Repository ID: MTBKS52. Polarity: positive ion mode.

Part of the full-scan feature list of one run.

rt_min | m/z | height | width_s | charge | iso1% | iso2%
6.72 | 317.246 | 3.2e1 | 4 | - | - | -
6.72 | 100.508 | 1.8e1 | 11 | - | - | -
6.73 | 154.986 | 2.2e1 | 10 | - | - | -
6.74 | 110.016 | 2.0e1 | 18 | - | - | -
6.76 | 154.994 | 2.1e1 | 8 | - | - | -
6.76 | 838.254 | 1.8e1 | 5 | - | - | -
6.76 | 117.936 | 1.2e1 | 3 | - | - | -
6.77 | 130.009 | 2.3e1 | 6 | - | - | -
6.79 | 102.014 | 1.5e1 | 12 | - | - | -
6.80 | 186.961 | 4.9e1 | 3 | - | - | -
6.82 | 141.962 | 5.0e1 | 8 | - | - | -
6.82 | 182.981 | 1.2e1 | 6 | - | - | -
6.82 | 285.170 | 1.6e1 | 7 | - | - | -
6.84 | 115.967 | 1.9e1 | 5 | - | - | -
6.86 | 171.989 | 1.2e1 | 4 | - | - | -
6.87 | 186.957 | 6.0e1 | 16 | - | - | -
6.88 | 159.967 | 1.4e1 | 7 | - | - | -
6.90 | 112.013 | 3.5e1 | 7 | - | - | -
6.90 | 661.142 | 1.4e1 | 3 | - | - | -
6.91 | 117.933 | 1.3e1 | 5 | - | - | -
6.92 | 128.950 | 5.4e1 | 3 | - | - | -
6.92 | 110.018 | 2.5e1 | 15 | - | - | -
6.92 | 115.967 | 2.4e1 | 4 | - | - | -
6.93 | 158.002 | 3.3e1 | 8 | - | - | -
6.93 | 169.977 | 1.9e1 | 4 | - | - | -
6.94 | 111.985 | 2.4e1 | 18 | - | - | -
6.96 | 100.508 | 2.0e1 | 16 | - | - | -
6.97 | 847.236 | 1.7e1 | 3 | - | - | -
6.98 | 653.216 | 1.2e1 | 3 | - | - | -
6.98 | 115.968 | 2.0e1 | 5 | - | - | -
6.98 | 139.988 | 1.6e1 | 5 | - | - | -
6.98 | 102.012 | 1.2e1 | 7 | - | - | -
6.99 | 563.279 | 3.2e1 | 6 | - | - | -
7.00 | 652.219 | 3.0e1 | 3 | - | - | -
7.00 | 491.131 | 1.8e1 | 7 | - | - | -
7.01 | 114.969 | 1.1e1 | 5 | - | - | -
7.02 | 128.953 | 6.1e1 | 6 | - | - | -
7.02 | 809.251 | 1.7e1 | 5 | - | - | -
7.03 | 141.959 | 5.5e1 | 16 | - | - | -
7.03 | 557.161 | 5.3e1 | 6 | - | - | -
7.03 | 102.017 | 1.8e1 | 3 | - | - | -
7.03 | 184.980 | 1.2e1 | 6 | - | - | -
7.04 | 169.977 | 2.0e1 | 5 | - | - | -
7.04 | 479.126 | 1.3e1 | 5 | - | - | -
7.04 | 158.004 | 2.7e1 | 3 | - | - | -
7.04 | 171.994 | 1.9e1 | 10 | - | - | -
7.04 | 159.974 | 1.8e1 | 4 | - | - | -
7.04 | 258.882 | 1.5e1 | 7 | - | - | -
7.06 | 601.316 | 3.6e1 | 4 | - | - | -
7.08 | 839.211 | 1.2e1 | 5 | - | - | -
7.09 | 330.076 | 4.9e1 | 5 | - | - | -
7.09 | 430.003 | 5.1e1 | 4 | - | - | -
7.09 | 426.024 | 2.8e1 | 5 | - | - | -
7.10 | 186.961 | 4.5e1 | 5 | - | - | -
7.10 | 112.013 | 4.2e1 | 6 | - | - | -
7.10 | 110.016 | 2.1e1 | 4 | - | - | -
7.11 | 156.971 | 1.4e1 | 4 | - | - | -
7.13 | 115.963 | 1.8e1 | 13 | - | - | -
7.15 | 475.330 | 2.4e1 | 6 | - | - | -
7.15 | 257.191 | 6.0e1 | 3 | - | - | -
7.15 | 159.116 | 5.5e1 | 6 | - | - | -
7.15 | 213.148 | 4.7e1 | 5 | - | - | -
7.15 | 360.270 | 4.5e1 | 5 | - | - | -
7.15 | 301.073 | 4.5e1 | 3 | - | - | -
7.15 | 277.211 | 3.6e1 | 5 | - | - | -
7.15 | 692.344 | 3.6e1 | 2 | - | - | -
7.15 | 594.282 | 2.9e1 | 3 | - | - | -
7.15 | 424.152 | 2.5e1 | 4 | - | - | -
7.16 | 177.127 | 5.9e1 | 4 | - | - | -
7.16 | 708.360 | 4.7e1 | 2 | - | - | -
7.16 | 135.116 | 3.8e1 | 5 | - | - | -
7.16 | 487.337 | 3.8e1 | 3 | - | - | -
7.16 | 374.289 | 3.0e1 | 3 | - | - | -
7.16 | 382.146 | 2.2e1 | 6 | - | - | -
7.16 | 171.106 | 1.7e1 | 4 | - | - | -
7.17 | 307.088 | 5.5e1 | 4 | - | - | -
7.17 | 387.146 | 3.8e1 | 4 | - | - | -
7.17 | 133.103 | 3.4e1 | 5 | - | - | -
7.17 | 706.370 | 2.2e1 | 4 | - | - | -
7.18 | 235.173 | 5.2e1 | 5 | - | - | -
7.18 | 558.161 | 1.9e1 | 2 | - | - | -
7.18 | 110.019 | 1.4e1 | 3 | - | - | -
7.19 | 163.037 | 2.0e1 | 3 | - | - | -
7.19 | 604.426 | 1.2e1 | 4 | - | - | -
7.20 | 557.166 | 5.4e1 | 5 | - | - | -
7.20 | 297.220 | 1.9e1 | 3 | - | - | -
7.21 | 675.230 | 2.6e1 | 4 | - | - | -
7.22 | 154.991 | 2.1e1 | 5 | - | - | -
7.22 | 114.971 | 1.4e1 | 3 | - | - | -
7.23 | 143.965 | 1.4e1 | 4 | - | - | -
7.26 | 661.291 | 3.4e1 | 4 | - | - | -
7.26 | 211.130 | 2.6e1 | 3 | - | - | -
7.26 | 100.507 | 1.7e1 | 15 | - | - | -
7.26 | 128.952 | 6.4e1 | 24 | - | - | -
7.26 | 241.884 | 1.4e1 | 4 | - | - | -
7.27 | 111.985 | 3.7e1 | 8 | - | - | -
7.28 | 159.968 | 1.8e1 | 4 | - | - | -
7.28 | 130.010 | 1.8e1 | 11 | - | - | -
7.29 | 112.962 | 1.6e1 | 7 | - | - | -
7.32 | 139.984 | 1.6e1 | 5 | - | - | -
7.33 | 113.964 | 6.9e1 | 15 | - | - | -
7.33 | 141.960 | 4.8e1 | 19 | - | - | -
7.33 | 158.007 | 2.7e1 | 13 | - | - | -
7.37 | 139.989 | 2.2e1 | 9 | - | - | -
7.38 | 102.018 | 1.5e1 | 5 | - | - | -
7.39 | 226.180 | 4.3e1 | 5 | - | - | -
7.41 | 115.962 | 1.6e1 | 7 | - | - | -
7.42 | 182.978 | 1.6e1 | 7 | - | - | -
7.42 | 143.959 | 1.3e1 | 4 | - | - | -
7.42 | 186.960 | 4.6e1 | 10 | - | - | -
7.42 | 396.222 | 2.2e1 | 4 | - | - | -
7.43 | 169.979 | 2.1e1 | 10 | - | - | -
7.44 | 110.017 | 2.8e1 | 24 | - | - | -
7.44 | 145.929 | 1.6e1 | 3 | - | - | -
7.45 | 112.016 | 4.1e1 | 29 | - | - | -
7.48 | 115.964 | 2.3e1 | 12 | - | - | -
7.48 | 182.968 | 2.1e1 | 4 | - | - | -
7.48 | 156.971 | 1.7e1 | 4 | - | - | -
7.48 | 331.068 | 1.7e1 | 5 | - | - | -
7.49 | 158.002 | 3.0e1 | 9 | - | - | -
7.49 | 821.193 | 2.7e1 | 3 | - | - | -
7.49 | 241.891 | 1.4e1 | 3 | - | - | -
7.52 | 112.960 | 1.6e1 | 7 | - | - | -
7.52 | 148.121 | 1.2e1 | 5 | - | - | -
7.53 | 238.064 | 5.5e1 | 4 | - | - | -
7.53 | 510.193 | 5.2e1 | 3 | - | - | -
7.53 | 279.092 | 2.7e1 | 4 | - | - | -
7.53 | 111.985 | 2.6e1 | 11 | - | - | -
7.54 | 211.137 | 3.3e1 | 4 | - | - | -
7.54 | 511.185 | 2.0e1 | 4 | - | - | -
7.54 | 166.134 | 2.0e1 | 5 | - | - | -
7.54 | 555.153 | 1.3e1 | 5 | - | - | -
7.54 | 111.517 | 1.2e1 | 7 | - | - | -
7.55 | 183.139 | 1.6e1 | 5 | - | - | -
7.56 | 115.969 | 1.4e1 | 5 | - | - | -
7.57 | 615.290 | 2.8e1 | 3 | - | - | -
7.58 | 151.109 | 3.6e1 | 3 | - | - | -
7.58 | 712.396 | 5.8e1 | 4 | 1 | 71 | -
7.58 | 683.462 | 5.4e1 | 3 | 1 | 47 | -
7.58 | 135.116 | 4.6e1 | 4 | - | - | -
7.58 | 508.368 | 4.2e1 | 4 | - | - | -
7.58 | 251.070 | 1.8e1 | 4 | - | - | -
7.59 | 481.318 | 5.6e1 | 5 | - | - | -
7.59 | 267.069 | 4.8e1 | 4 | - | - | -
7.59 | 301.252 | 4.7e1 | 3 | - | - | -
7.59 | 1097.544 | 4.1e1 | 3 | 1 | 94 | -
7.59 | 607.449 | 3.3e1 | 4 | - | - | -
7.59 | 696.388 | 2.7e1 | 4 | - | - | -
7.59 | 313.238 | 2.7e1 | 3 | - | - | -
7.59 | 171.100 | 2.6e1 | 6 | - | - | -
7.59 | 779.299 | 1.8e1 | 3 | - | - | -
7.59 | 817.332 | 1.7e1 | 3 | - | - | -
7.59 | 253.070 | 1.6e1 | 5 | - | - | -
7.59 | 264.066 | 1.2e1 | 3 | - | - | -
7.60 | 348.281 | 3.8e1 | 6 | - | - | -
7.60 | 376.305 | 3.6e1 | 5 | - | - | -
7.60 | 308.092 | 3.0e1 | 5 | - | - | -
7.60 | 710.404 | 2.1e1 | 3 | 1 | 71 | -
7.60 | 768.303 | 2.0e1 | 4 | - | - | -
7.60 | 150.139 | 1.5e1 | 4 | - | - | -
7.61 | 159.117 | 5.8e1 | 5 | - | - | -
7.61 | 880.275 | 1.4e1 | 6 | - | - | -
7.61 | 626.471 | 1.2e1 | 4 | - | - | -
7.62 | 367.155 | 3.6e1 | 6 | - | - | -
7.62 | 388.174 | 2.4e1 | 4 | - | - | -
7.64 | 154.991 | 1.9e1 | 7 | - | - | -
7.66 | 111.980 | 2.5e1 | 5 | - | - | -
7.67 | 115.965 | 1.3e1 | 7 | - | - | -
7.67 | 171.992 | 1.1e1 | 8 | - | - | -
7.68 | 598.314 | 6.7e1 | 5 | - | - | -
7.68 | 599.318 | 6.2e1 | 3 | - | - | -
7.68 | 496.210 | 3.3e1 | 3 | - | - | -
7.69 | 267.108 | 4.9e1 | 6 | - | - | -
7.69 | 600.303 | 3.0e1 | 4 | - | - | -
7.69 | 105.070 | 5.3e1 | 5 | - | - | -
7.69 | 121.104 | 4.4e1 | 5 | - | - | -
7.69 | 481.234 | 3.6e1 | 6 | - | - | -
7.69 | 761.297 | 3.6e1 | 4 | - | - | -
7.69 | 467.263 | 2.7e1 | 4 | - | - | -
7.69 | 754.305 | 2.5e1 | 3 | - | - | -
7.69 | 167.146 | 2.3e1 | 6 | - | - | -
7.69 | 109.103 | 2.1e1 | 5 | - | - | -
7.69 | 718.360 | 1.2e1 | 4 | - | - | -
7.70 | 135.119 | 6.2e1 | 5 | - | - | -
7.70 | 481.246 | 3.8e1 | 4 | - | - | -
7.70 | 310.091 | 3.8e1 | 4 | - | - | -
7.70 | 227.127 | 3.5e1 | 5 | - | - | -
7.70 | 107.085 | 2.1e1 | 3 | - | - | -
7.70 | 115.077 | 2.1e1 | 4 | - | - | -
7.71 | 310.096 | 3.3e1 | 5 | - | - | -
7.71 | 552.325 | 2.8e1 | 4 | - | - | -
7.71 | 123.080 | 2.4e1 | 6 | - | - | -
7.72 | 277.093 | 2.2e1 | 5 | - | - | -
7.73 | 267.113 | 4.7e1 | 4 | - | - | -
7.75 | 130.005 | 1.6e1 | 4 | - | - | -
7.77 | 139.989 | 1.4e1 | 5 | - | - | -
7.78 | 159.966 | 1.8e1 | 4 | - | - | -
7.80 | 154.991 | 2.3e1 | 7 | - | - | -
7.80 | 100.510 | 1.6e1 | 8 | - | - | -
7.80 | 102.016 | 1.3e1 | 3 | - | - | -
